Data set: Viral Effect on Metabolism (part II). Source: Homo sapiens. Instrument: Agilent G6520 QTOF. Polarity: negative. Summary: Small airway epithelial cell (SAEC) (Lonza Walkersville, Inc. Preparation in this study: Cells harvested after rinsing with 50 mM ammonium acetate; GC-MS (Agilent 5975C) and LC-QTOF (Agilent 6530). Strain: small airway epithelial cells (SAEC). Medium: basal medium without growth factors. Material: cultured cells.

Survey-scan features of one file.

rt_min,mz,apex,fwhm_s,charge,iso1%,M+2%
8.15,358.993,2.1e3,7,-,-,-
8.15,255.026,1.7e3,24,-,-,-
8.17,188.940,4.3e3,84,-,-,-
8.17,193.009,3.2e3,26,-,-,-
8.17,429.028,1.9e3,28,-,-,-
8.18,195.083,3.4e3,19,-,-,-
8.18,265.011,3.0e3,9,-,-,-
8.18,286.974,2.7e3,53,-,-,-
8.18,347.016,1.7e3,51,-,-,-
8.18,495.042,1.6e3,11,-,-,-
8.20,328.983,5.3e3,54,-,-,-
8.20,345.010,4.3e3,19,-,-,-
8.20,258.050,4.1e3,28,-,-,-
8.20,354.856,2.0e3,50,-,-,-
8.20,287.050,1.7e3,9,-,-,-
8.22,337.233,2.9e3,430,-,-,-
8.22,380.975,2.8e3,27,-,-,-
8.22,216.048,2.5e3,6,-,-,-
8.22,359.000,2.2e3,9,-,-,-
8.22,340.049,2.1e3,25,-,-,-
8.22,362.979,1.8e3,26,-,-,-
8.22,370.959,1.7e3,11,-,-,-
8.22,367.035,1.7e3,15,-,-,-
8.23,339.045,4.0e3,34,-,-,-
8.25,231.061,4.2e3,35,-,-,-
8.25,345.090,2.9e3,178,-,-,-
8.25,275.030,2.5e3,10,-,-,-
8.25,544.960,2.0e3,6,-,-,-
8.25,386.941,1.8e3,23,-,-,-
8.25,282.964,1.7e3,18,-,-,-
8.25,388.927,1.7e3,15,-,-,-
8.27,233.002,4.0e3,34,-,-,-
8.27,205.050,2.4e3,13,-,-,-
8.27,222.937,2.4e3,22,-,-,-
8.27,480.971,1.7e3,43,-,-,-
8.27,325.030,1.6e3,7,-,-,-
8.28,248.043,2.9e3,20,-,-,-
8.28,246.898,2.4e3,19,-,-,-
8.30,234.004,2.6e3,23,-,-,-
8.30,304.938,2.5e3,22,-,-,-
8.30,214.034,2.3e3,40,-,-,-
8.30,352.857,2.3e3,43,-,-,-
8.32,997.019,1.7e3,128,-,-,-
8.33,161.994,3.4e3,34,-,-,-
8.33,394.982,3.1e3,21,-,-,-
8.33,347.155,1.7e3,10,-,-,-
8.33,262.068,1.6e3,44,-,-,-
8.35,148.982,2.5e3,33,-,-,-
8.35,794.952,2.3e3,29,-,-,-
8.35,544.971,2.0e3,13,-,-,-
8.37,152.939,3.0e3,98,-,-,-
8.37,463.098,2.3e3,27,-,-,-
8.37,365.263,2.3e3,132,-,-,-
8.37,256.851,1.8e3,25,-,-,-
8.38,387.042,3.0e3,4,-,-,-
8.38,427.124,2.1e3,24,-,-,-
8.38,405.062,2.0e3,19,-,-,-
8.38,99.006,1.7e3,81,-,-,-
8.38,527.131,1.6e3,6,-,-,-
8.40,405.141,4.4e3,27,1,23,-
8.43,480.962,2.3e3,51,-,-,-
8.43,460.970,1.9e3,11,-,-,-
8.43,447.038,1.8e3,21,-,-,-
8.43,430.971,1.7e3,28,-,-,-
8.43,429.043,1.7e3,42,-,-,-
8.45,391.123,1.7e3,13,-,-,-
8.45,481.032,1.7e3,73,-,-,-
8.47,235.053,4.2e3,5,-,-,-
8.47,365.037,3.3e3,37,-,-,-
8.47,422.995,3.3e3,27,-,-,-
8.47,359.021,2.6e3,26,-,-,-
8.47,518.184,1.9e3,113,-,-,-
8.47,198.893,1.7e3,22,-,-,-
8.48,381.066,2.7e3,44,-,-,-
8.48,297.148,2.6e3,20,-,-,-
8.48,483.019,1.9e3,12,-,-,-
8.48,435.121,1.9e3,46,-,-,-
8.52,433.183,3.0e3,37,-,-,-
8.52,458.976,2.3e3,64,-,-,-
8.52,507.060,2.2e3,52,-,-,-
8.52,436.123,2.0e3,16,-,-,-
8.52,587.074,1.7e3,64,-,-,-
8.53,364.115,4.2e3,27,-,-,-
8.53,695.011,1.7e3,4,-,-,-
8.55,235.060,4.3e3,10,-,-,-
8.55,719.053,2.1e3,17,-,-,-
8.55,1034.993,1.9e3,63,-,-,-
8.57,661.096,2.8e3,44,-,-,-
8.58,371.083,3.3e3,50,-,-,-
8.58,637.087,2.9e3,20,-,-,-
8.58,521.150,1.9e3,48,-,-,-
8.58,505.078,1.8e3,53,-,-,-
8.58,350.107,1.8e3,105,-,-,-
8.58,544.965,1.7e3,78,-,-,-
8.60,483.097,4.6e3,53,-,-,-
8.60,399.033,3.6e3,75,-,-,-
8.60,520.161,2.6e3,51,-,-,-
8.60,337.051,2.3e3,43,-,-,-
8.60,435.007,1.8e3,15,-,-,-
8.62,423.078,5.1e3,57,1,26,-
